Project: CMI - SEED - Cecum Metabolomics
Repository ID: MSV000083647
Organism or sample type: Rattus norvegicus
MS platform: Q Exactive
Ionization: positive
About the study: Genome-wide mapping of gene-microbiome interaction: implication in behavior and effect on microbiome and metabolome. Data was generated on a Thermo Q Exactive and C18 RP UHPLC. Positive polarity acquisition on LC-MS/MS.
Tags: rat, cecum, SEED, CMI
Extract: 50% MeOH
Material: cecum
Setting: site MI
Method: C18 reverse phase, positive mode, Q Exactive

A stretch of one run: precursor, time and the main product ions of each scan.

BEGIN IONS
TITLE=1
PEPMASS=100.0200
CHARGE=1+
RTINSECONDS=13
58.954 35
58.998 94
59.941 9
59.999 7
72.937 6
77.009 80
78.009 6
82.014 100
83.014 7
95.019 14
END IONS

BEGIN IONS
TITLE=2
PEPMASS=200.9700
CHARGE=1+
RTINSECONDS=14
84.960 18
102.971 3
134.999 19
141.102 3
153.009 9
162.994 22
172.978 8
190.989 100
191.989 12
200.973 22
END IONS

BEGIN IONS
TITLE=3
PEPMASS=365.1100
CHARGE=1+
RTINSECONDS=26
57.081 48
66.996 50
84.045 62
84.081 100
138.055 58
203.965 61
242.076 67
280.990 61
328.132 63
347.430 62
END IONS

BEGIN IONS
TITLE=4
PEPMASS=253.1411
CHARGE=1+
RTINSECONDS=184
96.967 6
206.154 14
234.149 10
253.141 100
END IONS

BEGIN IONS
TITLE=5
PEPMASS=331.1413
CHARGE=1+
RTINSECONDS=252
95.043 3
331.142 100
END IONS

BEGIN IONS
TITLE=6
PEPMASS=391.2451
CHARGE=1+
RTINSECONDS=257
95.085 7
95.951 7
104.893 6
298.877 8
391.248 100
END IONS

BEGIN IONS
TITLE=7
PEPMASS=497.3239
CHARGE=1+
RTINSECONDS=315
58.987 5
73.002 6
257.012 6
469.224 31
497.322 100
END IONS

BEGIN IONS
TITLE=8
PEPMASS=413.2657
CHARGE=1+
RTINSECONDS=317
95.085 7
124.020 5
159.117 5
225.043 5
358.929 6
413.263 100
END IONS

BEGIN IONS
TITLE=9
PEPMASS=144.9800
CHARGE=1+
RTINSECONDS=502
62.929 18
103.956 14
121.966 100
144.982 3
END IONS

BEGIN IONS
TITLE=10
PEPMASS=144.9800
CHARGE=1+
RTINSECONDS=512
62.929 21
103.956 13
121.966 100
144.982 3
END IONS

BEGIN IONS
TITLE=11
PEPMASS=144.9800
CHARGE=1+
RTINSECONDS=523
62.929 18
103.956 14
121.966 100
144.982 3
END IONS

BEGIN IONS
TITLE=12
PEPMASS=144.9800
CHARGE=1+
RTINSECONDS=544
62.929 19
103.955 14
121.966 100
144.982 3
END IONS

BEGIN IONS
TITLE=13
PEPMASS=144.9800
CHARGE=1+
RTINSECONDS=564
62.929 22
103.956 12
121.966 100
144.982 4
END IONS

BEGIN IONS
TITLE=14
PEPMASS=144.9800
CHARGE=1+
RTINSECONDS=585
62.929 21
103.956 12
120.964 3
121.966 100
144.982 3
END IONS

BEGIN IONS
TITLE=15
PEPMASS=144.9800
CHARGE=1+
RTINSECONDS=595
62.929 17
103.956 12
120.965 2
121.966 100
END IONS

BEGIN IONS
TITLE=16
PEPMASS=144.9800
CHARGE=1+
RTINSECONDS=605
62.929 19
103.956 11
121.966 100
144.982 3
END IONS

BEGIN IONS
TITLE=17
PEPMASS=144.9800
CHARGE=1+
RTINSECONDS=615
62.929 19
103.956 11
121.966 100
144.982 3
END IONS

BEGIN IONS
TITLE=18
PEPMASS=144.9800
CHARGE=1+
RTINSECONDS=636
62.929 18
103.955 12
121.966 100
144.982 4
END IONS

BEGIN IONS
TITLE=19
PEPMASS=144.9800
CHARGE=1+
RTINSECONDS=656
62.929 19
103.956 13
121.966 100
144.982 4
END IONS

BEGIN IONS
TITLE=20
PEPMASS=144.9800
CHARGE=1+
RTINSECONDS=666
62.929 19
103.955 13
121.966 100
144.982 3
END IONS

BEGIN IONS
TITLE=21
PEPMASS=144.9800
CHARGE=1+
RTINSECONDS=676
62.929 19
103.955 12
121.966 100
144.982 4
END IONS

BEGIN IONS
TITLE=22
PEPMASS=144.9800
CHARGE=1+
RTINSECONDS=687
62.929 18
103.956 13
121.966 100
144.982 3
END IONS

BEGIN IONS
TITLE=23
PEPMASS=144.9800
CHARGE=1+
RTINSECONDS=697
62.929 20
103.955 13
121.966 100
144.982 4
END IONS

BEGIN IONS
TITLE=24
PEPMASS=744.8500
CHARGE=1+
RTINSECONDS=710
64.978 46
168.218 5
200.952 100
250.171 5
336.928 13
482.443 6
605.256 5
END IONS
